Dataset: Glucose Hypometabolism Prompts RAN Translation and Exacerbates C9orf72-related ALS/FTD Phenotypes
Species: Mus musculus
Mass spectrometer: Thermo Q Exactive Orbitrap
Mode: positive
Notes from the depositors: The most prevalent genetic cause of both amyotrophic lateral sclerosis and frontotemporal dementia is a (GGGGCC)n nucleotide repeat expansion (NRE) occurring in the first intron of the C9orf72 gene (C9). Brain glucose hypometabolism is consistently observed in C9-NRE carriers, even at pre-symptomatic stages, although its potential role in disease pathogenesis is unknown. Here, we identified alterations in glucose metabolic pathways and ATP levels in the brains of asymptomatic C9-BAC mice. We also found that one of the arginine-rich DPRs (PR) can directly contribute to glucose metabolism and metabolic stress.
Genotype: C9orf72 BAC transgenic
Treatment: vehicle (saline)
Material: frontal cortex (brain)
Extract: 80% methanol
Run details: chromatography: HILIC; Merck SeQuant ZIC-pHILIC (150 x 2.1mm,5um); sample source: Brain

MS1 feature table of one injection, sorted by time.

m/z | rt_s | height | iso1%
258.144 | 700 | 6.4e4 | -
337.123 | 700 | 6.3e4 | -
235.080 | 700 | 5.5e4 | -
557.089 | 700 | 5.4e4 | -
283.089 | 700 | 4.0e4 | -
159.076 | 700 | 3.4e4 | -
349.000 | 700 | 3.4e4 | -
172.060 | 702 | 2.6e5 | -
228.026 | 702 | 1.5e5 | -
263.086 | 702 | 9.3e4 | -
331.088 | 702 | 7.1e4 | -
261.193 | 702 | 6.0e4 | -
285.068 | 702 | 5.1e4 | -
241.985 | 702 | 4.4e4 | -
377.176 | 702 | 4.1e4 | -
167.048 | 702 | 4.1e4 | -
236.072 | 702 | 3.7e4 | -
133.076 | 702 | 3.3e4 | -
84.057 | 702 | 3.3e4 | -
325.091 | 703 | 9.3e4 | -
449.108 | 703 | 9.3e4 | -
328.124 | 703 | 6.7e4 | -
179.982 | 703 | 5.9e4 | -
520.180 | 703 | 4.8e4 | -
423.139 | 703 | 4.7e4 | -
187.107 | 703 | 3.9e4 | -
205.118 | 703 | 3.9e4 | -
213.159 | 703 | 3.2e4 | -
590.127 | 703 | 3.0e4 | -
226.070 | 703 | 3.0e4 | -
254.160 | 703 | 2.5e4 | -
353.113 | 704 | 3.7e5 | 10
205.034 | 704 | 3.0e5 | -
305.026 | 704 | 2.4e5 | -
250.050 | 704 | 2.0e5 | -
565.082 | 704 | 1.9e5 | -
183.052 | 704 | 1.3e5 | -
343.011 | 704 | 1.3e5 | -
143.023 | 704 | 1.1e5 | -
446.045 | 704 | 9.3e4 | -
466.019 | 704 | 8.4e4 | -
706.099 | 704 | 7.3e4 | -
128.081 | 704 | 5.2e4 | -
249.143 | 704 | 4.9e4 | -
215.102 | 704 | 2.4e4 | -
559.156 | 705 | 2.0e5 | 22
290.145 | 705 | 1.5e5 | -
327.007 | 705 | 7.9e4 | -
315.157 | 705 | 6.0e4 | -
185.990 | 705 | 4.4e4 | -
180.086 | 705 | 3.6e4 | -
108.068 | 705 | 2.9e4 | -
231.133 | 705 | 2.8e4 | -
210.169 | 705 | 2.6e4 | -
268.102 | 706 | 3.6e5 | 13
142.031 | 706 | 1.7e5 | -
142.033 | 706 | 1.0e5 | -
508.169 | 706 | 6.3e4 | -
142.035 | 706 | 5.6e4 | -
213.123 | 706 | 4.7e4 | -
162.112 | 706 | 4.7e4 | -
319.123 | 706 | 4.2e4 | -
270.147 | 706 | 4.1e4 | -
132.081 | 706 | 3.9e4 | -
184.081 | 706 | 3.8e4 | -
217.106 | 706 | 3.6e4 | -
195.087 | 706 | 3.2e4 | -
124.087 | 708 | 3.2e5 | -
380.122 | 708 | 7.7e4 | -
153.065 | 708 | 4.8e4 | -
233.914 | 708 | 4.1e4 | -
120.966 | 708 | 3.8e4 | -
147.055 | 708 | 3.0e4 | -
131.117 | 708 | 2.8e4 | -
111.091 | 708 | 2.7e4 | -
248.031 | 708 | 2.7e4 | -
115.063 | 708 | 2.7e4 | -
310.112 | 709 | 4.0e5 | 12
252.072 | 709 | 3.1e5 | 11
302.062 | 709 | 2.9e5 | 13
470.142 | 709 | 1.9e5 | -
260.052 | 709 | 1.7e5 | -
513.063 | 709 | 1.3e5 | -
455.057 | 709 | 9.0e4 | -
292.102 | 709 | 6.6e4 | -
562.093 | 709 | 6.0e4 | -
443.081 | 709 | 5.5e4 | -
324.044 | 709 | 2.9e4 | -
314.039 | 710 | 3.6e5 | -
176.066 | 710 | 3.2e5 | -
372.044 | 710 | 2.1e5 | -
170.096 | 710 | 7.6e4 | -
145.133 | 710 | 3.7e4 | -
97.039 | 710 | 3.4e4 | -
477.039 | 710 | 3.3e4 | -
181.096 | 710 | 3.3e4 | -
253.179 | 710 | 2.7e4 | -
280.102 | 711 | 3.3e5 | -
98.984 | 711 | 2.9e5 | -
202.070 | 711 | 2.9e5 | -
